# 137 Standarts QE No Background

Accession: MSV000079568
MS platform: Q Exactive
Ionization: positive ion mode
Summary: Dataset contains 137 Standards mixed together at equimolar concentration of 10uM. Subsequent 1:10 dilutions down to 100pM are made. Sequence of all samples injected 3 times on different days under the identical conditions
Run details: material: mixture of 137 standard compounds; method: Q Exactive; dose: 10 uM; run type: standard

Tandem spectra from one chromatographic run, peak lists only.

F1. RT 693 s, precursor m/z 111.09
111.092 999
97.010 215
88.005 507
79.000 23

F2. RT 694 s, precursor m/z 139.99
123.056 31
122.071 138
116.972 999
99.056 59
98.962 107
98.072 246

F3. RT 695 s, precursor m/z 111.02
106.015 30
97.010 378
88.005 999
78.999 49

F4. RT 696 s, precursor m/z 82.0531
82.066 427
82.053 999
82.049 310
81.045 412

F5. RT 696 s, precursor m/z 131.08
116.972 84
115.964 220
98.048 36
97.010 364
89.940 46
88.005 999
85.077 69
78.999 75

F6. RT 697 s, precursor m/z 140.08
140.082 183
122.071 144
116.972 999
99.056 66
98.962 119
98.072 289

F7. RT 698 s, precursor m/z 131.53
116.972 50
115.964 208
97.010 335
88.005 999
85.077 35
78.999 58

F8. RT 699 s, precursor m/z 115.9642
115.964 999
98.069 36
93.037 166
92.949 772
88.076 38
85.077 37
83.056 31
75.027 113

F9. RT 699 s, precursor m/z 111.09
111.092 999
97.010 310
88.005 715
78.999 32

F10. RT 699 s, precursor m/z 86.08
86.084 999
86.080 740
86.061 490
86.044 712
86.037 146
85.077 260

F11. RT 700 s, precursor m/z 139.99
122.071 145
116.972 999
99.056 67
98.962 110
98.072 277

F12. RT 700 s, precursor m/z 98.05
98.048 999
87.005 47
81.045 494

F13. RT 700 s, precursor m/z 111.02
97.010 412
88.005 999

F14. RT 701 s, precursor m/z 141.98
118.968 999
113.964 125
109.040 48
101.071 46
100.957 105
100.087 93
100.051 657
99.056 38
81.045 52

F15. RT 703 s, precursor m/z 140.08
140.082 195
122.071 137
116.972 999
99.056 75
98.962 112
98.072 300

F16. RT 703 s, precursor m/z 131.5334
116.972 56
115.964 211
97.010 453
88.005 999
78.999 54

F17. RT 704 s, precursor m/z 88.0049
88.005 999
75.904 90

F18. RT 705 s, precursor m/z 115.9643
115.964 999
93.037 92
92.949 563
85.076 51
75.027 207

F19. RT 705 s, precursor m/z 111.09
111.092 999
97.010 282
88.005 730
79.000 23

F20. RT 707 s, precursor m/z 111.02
97.010 367
88.005 999
78.999 36

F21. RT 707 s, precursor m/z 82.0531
82.066 430
82.053 999
82.049 324
81.045 279

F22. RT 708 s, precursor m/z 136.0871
136.087 999
121.101 15
119.061 62
117.960 21
109.076 207
96.069 194
95.061 347
94.048 19
92.082 15
91.055 22
80.058 14
76.934 16

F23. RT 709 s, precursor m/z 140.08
140.082 185
122.071 131
116.972 999
99.056 79
98.962 109
98.072 280

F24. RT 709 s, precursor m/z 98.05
98.048 999
88.005 20
87.005 40
83.049 22
81.045 491
79.081 16
77.999 17

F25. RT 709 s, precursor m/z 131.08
116.972 69
115.964 230
97.010 363
89.940 31
88.005 999
85.076 38
78.999 48

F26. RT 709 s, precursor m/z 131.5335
121.966 42
116.972 64
115.964 202
97.010 397
88.005 999
78.999 39

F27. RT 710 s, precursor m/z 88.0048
88.005 999
78.061 114

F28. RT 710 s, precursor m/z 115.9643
115.964 995
110.958 37
98.069 40
93.037 191
92.948 999
88.077 46
85.077 144
83.056 51
75.027 195

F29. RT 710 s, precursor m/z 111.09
111.092 999
97.010 116
94.066 9
88.005 286
78.999 12

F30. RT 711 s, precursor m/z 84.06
84.081 91
84.064 342
84.056 302
84.045 999

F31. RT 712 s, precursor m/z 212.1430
212.143 524
181.101 149
170.190 30
120.081 159
119.060 34
110.071 44
91.055 999

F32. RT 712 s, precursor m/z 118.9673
118.968 921
95.944 92
91.055 999
85.007 327
78.983 57
78.014 99
77.934 247
76.933 114

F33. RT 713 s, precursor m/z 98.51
96.010 71
90.948 62
87.005 999
77.999 163

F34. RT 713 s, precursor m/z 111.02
97.010 359
88.005 999
78.999 37

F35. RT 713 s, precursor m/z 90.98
89.002 409
88.005 999
86.942 39
84.946 94
78.999 38

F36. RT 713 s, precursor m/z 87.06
85.007 999
77.999 551

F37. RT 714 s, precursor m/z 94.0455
92.000 60
91.001 572
83.015 58
82.014 999
80.035 588
77.030 52

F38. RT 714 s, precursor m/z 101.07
101.071 455
99.006 107
98.008 386
90.001 329
89.002 999
86.942 43
83.050 44
79.997 87

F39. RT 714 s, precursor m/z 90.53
88.005 999
84.946 105
78.999 43

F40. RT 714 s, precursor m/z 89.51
87.004 999
77.999 204

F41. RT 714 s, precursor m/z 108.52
98.962 78
95.012 40
90.904 38
88.005 220
86.007 999
85.007 89
84.010 35
81.070 41
78.014 155
77.002 52

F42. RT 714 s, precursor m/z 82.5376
80.035 999
77.999 215
77.030 86

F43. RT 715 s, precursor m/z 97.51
90.948 96
88.953 73
86.007 999
77.002 141

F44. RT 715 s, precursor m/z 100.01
98.008 182
97.010 312
89.002 622
88.005 999
86.004 98
84.946 33
83.086 47
79.997 35
78.999 66
76.999 53

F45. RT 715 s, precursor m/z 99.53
97.010 372
88.005 999
86.004 35
84.946 40
79.000 46

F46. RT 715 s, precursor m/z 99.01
97.010 398
90.948 86
88.005 999
87.005 948
78.999 33
77.999 157

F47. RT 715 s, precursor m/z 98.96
98.962 32
97.010 202
96.010 83
90.948 33
88.005 561
87.005 999
77.999 143

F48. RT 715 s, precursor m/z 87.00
85.007 999
84.010 85
77.999 743

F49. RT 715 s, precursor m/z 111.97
111.969 37
98.008 387
89.002 999
88.953 48
88.005 71
79.997 35

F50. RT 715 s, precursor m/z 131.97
121.966 56
115.964 45
113.964 212
108.914 62
97.010 78
90.948 66
90.904 999
89.002 64
88.005 178

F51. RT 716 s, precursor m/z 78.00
77.999 548
75.497 999
